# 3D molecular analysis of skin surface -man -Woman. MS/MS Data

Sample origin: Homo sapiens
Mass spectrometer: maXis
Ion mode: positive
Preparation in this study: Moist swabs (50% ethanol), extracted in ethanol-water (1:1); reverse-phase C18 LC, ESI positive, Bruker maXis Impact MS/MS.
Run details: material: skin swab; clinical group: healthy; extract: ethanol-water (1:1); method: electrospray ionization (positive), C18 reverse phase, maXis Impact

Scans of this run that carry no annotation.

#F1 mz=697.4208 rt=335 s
- 509.326 100
- 695.393 86
- 667.870 77
- 510.330 71
- 215.914 67
- 107.085 63
- 475.217 58
- 695.324 57
- 132.083 56
- 147.119 53
- 211.023 53
- 228.132 53
- 448.183 53
- 472.310 53

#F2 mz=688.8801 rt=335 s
- 688.888 100
- 268.264 74
- 671.388 57
- 687.359 52
- 437.191 51
- 687.301 46
- 502.262 46
- 465.788 41
- 282.287 40
- 685.327 40
- 226.952 40
- 315.204 40
- 294.950 39
- 318.311 39

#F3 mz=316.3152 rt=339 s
- 300.292 100
- 282.277 70
- 149.059 46
- 298.292 34
- 168.143 33
- 241.078 32
- 289.977 31
- 205.209 30
- 283.306 29
- 133.046 28
- 231.905 28
- 270.289 28
- 287.271 28
- 133.843 27

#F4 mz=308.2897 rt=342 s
- 290.688 100
- 88.091 88
- 279.284 87
- 293.287 87
- 192.008 80
- 252.284 80
- 306.316 77
- 119.090 75
- 110.061 73
- 278.289 73
- 157.930 72
- 291.194 68
- 306.275 68
- 105.070 63

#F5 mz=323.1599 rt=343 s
- 321.111 100
- 170.112 29
- 94.075 29
- 321.198 27
- 228.947 27
- 266.181 26
- 295.175 26
- 308.298 26
- 185.090 24
- 252.113 24
- 165.088 23
- 171.095 23
- 192.090 23
- 243.211 23

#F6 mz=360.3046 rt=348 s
- 360.310 100
- 254.911 34
- 308.801 34
- 132.105 27
- 263.984 26
- 322.270 26
- 201.151 23
- 173.924 20
- 334.133 20
- 153.098 19
- 255.229 19
- 296.294 19
- 306.142 19
- 344.314 18

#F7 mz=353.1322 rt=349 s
- 283.177 100
- 199.105 94
- 109.061 90
- 263.237 90
- 121.104 79
- 332.306 69
- 193.112 65
- 228.098 56
- 351.202 56
- 335.251 50
- 347.156 27

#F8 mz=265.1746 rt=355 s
- 265.177 100
- 123.127 31
- 145.057 28
- 263.128 28
- 197.141 26
- 263.167 26
- 160.989 23
- 219.854 21
- 171.221 20
- 104.972 19
- 263.099 17
- 223.178 16
- 209.088 16
- 242.003 16

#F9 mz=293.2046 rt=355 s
- 293.207 100
- 277.214 51
- 147.856 39
- 243.175 37
- 202.099 36
- 133.064 33
- 123.068 33
- 183.100 33
- 291.201 28
- 191.137 27
- 251.132 23
- 249.130 8

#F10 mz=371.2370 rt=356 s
- 371.242 100
- 171.104 12
- 227.122 9
- 351.673 9
- 97.029 8
- 140.034 8
- 240.939 7
- 119.051 7
- 306.278 7
- 311.136 7
- 350.181 7
- 199.099 6
- 305.168 6
- 330.661 6

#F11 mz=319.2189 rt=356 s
- 317.319 100
- 303.207 73
- 266.019 69
- 301.072 66
- 248.144 65
- 229.903 62
- 181.051 60
- 292.323 53
- 227.051 52
- 251.138 51
- 150.079 45
- 263.234 45
- 161.826 43
- 285.167 43

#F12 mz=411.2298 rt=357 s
- 411.236 100
- 404.226 15
- 328.147 13
- 235.168 12
- 295.106 12
- 302.320 11
- 409.296 11
- 375.202 11
- 133.096 11
- 139.072 11
- 314.070 11
- 301.175 10
- 379.234 10
- 311.135 10

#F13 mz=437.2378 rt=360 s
- 437.240 100
- 199.166 24
- 210.110 19
- 179.144 17
- 434.768 16
- 350.203 16
- 337.155 16
- 211.127 15
- 295.123 14
- 368.252 13
- 376.278 13
- 351.717 13
- 393.217 13
- 323.175 12

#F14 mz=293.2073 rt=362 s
- 293.211 100
- 151.112 45
- 207.995 20
- 276.200 18
- 226.946 18
- 179.138 18
- 257.195 17
- 290.057 16
- 291.194 16
- 125.100 16
- 133.098 15
- 139.883 15
- 165.132 15
- 281.057 15

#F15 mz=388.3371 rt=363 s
- 388.340 100
- 269.247 44
- 386.301 6
- 190.238 6
- 386.237 6
- 199.135 6
- 102.096 5
- 279.185 5
- 143.069 5
- 165.091 5
- 171.145 5
- 267.117 5
- 270.249 5
- 372.055 5

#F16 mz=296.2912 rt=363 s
- 202.959 100
- 161.052 96
- 279.242 94
- 257.259 84
- 239.233 82
- 266.285 82
- 294.177 82
- 199.062 80
- 249.242 80
- 95.082 78
- 238.098 75
- 294.204 75
- 107.087 73
- 127.072 73

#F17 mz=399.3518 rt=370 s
- 296.294 100
- 399.356 42
- 297.299 16
- 282.276 11
- 353.686 7
- 379.230 6
- 109.105 6
- 296.020 6
- 283.282 6
- 222.990 6
- 181.820 5
- 273.103 5
- 357.151 5
- 367.290 5

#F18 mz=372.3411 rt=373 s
- 336.325 100
- 372.343 30
- 354.339 30
- 337.328 27
- 253.252 21
- 306.319 19
- 319.299 13
- 307.312 12
- 370.327 11
- 355.356 10
- 356.350 10
- 264.158 10
- 283.294 10
- 334.318 10

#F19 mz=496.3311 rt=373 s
- 125.001 100
- 476.814 94
- 483.259 92
- 481.259 89
- 335.277 88
- 481.585 88
- 493.260 85
- 494.782 82
- 184.075 78
- 286.934 78
- 341.167 75
- 476.923 75
- 379.311 74
- 104.105 71

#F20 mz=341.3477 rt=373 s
- 341.350 100
- 297.300 28
- 296.290 21
- 111.082 17
- 339.250 15
- 163.079 15
- 335.106 15
- 312.144 14
- 261.191 14
- 106.052 14
- 109.067 13
- 178.090 13
- 332.088 13
- 260.050 12

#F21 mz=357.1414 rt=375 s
- 357.145 100
- 355.154 55
- 250.013 13
- 270.263 13
- 143.005 12
- 355.343 10
- 251.030 10
- 314.192 10
- 331.179 10
- 279.189 10
- 355.286 10
- 91.056 10
- 331.150 10
- 331.298 10

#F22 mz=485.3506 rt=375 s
- 308.293 100
- 469.316 32
- 424.180 26
- 440.320 24
- 245.183 20
- 469.350 20
- 239.230 19
- 120.089 19
- 227.186 19
- 155.114 19
- 310.300 18
- 425.154 18
- 307.718 18
- 107.085 17

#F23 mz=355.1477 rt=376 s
- 355.153 100
- 313.183 24
- 331.195 19
- 296.286 9
- 333.196 9
- 236.254 8
- 314.184 8
- 148.060 7
- 239.113 7
- 353.284 6
- 326.725 6
- 335.252 6
- 98.977 6
- 332.209 6

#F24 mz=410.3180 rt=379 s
- 132.102 100
- 116.995 28
- 360.008 24
- 371.162 24
- 207.112 23
- 296.795 23
- 341.219 22
- 171.090 22
- 124.032 21
- 235.022 21
- 185.093 20
- 374.725 20
- 337.069 19
- 389.157 19

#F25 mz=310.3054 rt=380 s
- 310.309 100
- 292.298 51
- 280.308 37
- 101.067 33
- 147.080 33
- 158.105 32
- 275.212 30
- 113.137 29
- 236.250 26
- 243.047 24
- 308.217 23
- 91.054 22
- 218.213 22
- 249.189 22

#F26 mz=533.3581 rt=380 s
- 533.365 100
- 531.366 20
- 231.132 18
- 363.137 18
- 227.122 17
- 434.845 16
- 152.126 16
- 428.753 16
- 405.323 15
- 433.294 15
- 195.106 15
- 362.136 15
- 514.332 15
- 160.989 15

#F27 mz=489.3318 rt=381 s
- 318.129 100
- 281.191 98
- 267.205 94
- 469.363 94
- 237.077 79
- 362.129 79
- 288.916 74
- 305.213 73
- 298.271 71
- 368.199 71
- 442.188 71
- 222.978 68
- 443.185 68
- 469.317 68

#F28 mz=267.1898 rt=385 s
- 215.184 100
- 245.149 70
- 231.202 52
- 183.135 50
- 249.233 48
- 265.140 44
- 113.103 43
- 121.104 41
- 161.126 41
- 267.189 37
- 139.077 36
- 98.985 32
- 249.076 31
- 205.192 23

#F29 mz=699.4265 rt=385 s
- 699.437 100
- 368.964 63
- 228.129 55
- 523.300 55
- 697.406 55
- 617.234 53
- 696.427 53
- 203.104 51
- 240.109 50
- 649.470 50
- 628.411 49
- 143.103 47
- 528.274 46
- 475.295 45

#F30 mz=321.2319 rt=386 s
- 303.172 100
- 238.135 88
- 203.050 77
- 306.951 73
- 261.024 71
- 319.211 71
- 318.214 67
- 177.091 65
- 223.841 56
- 319.255 38
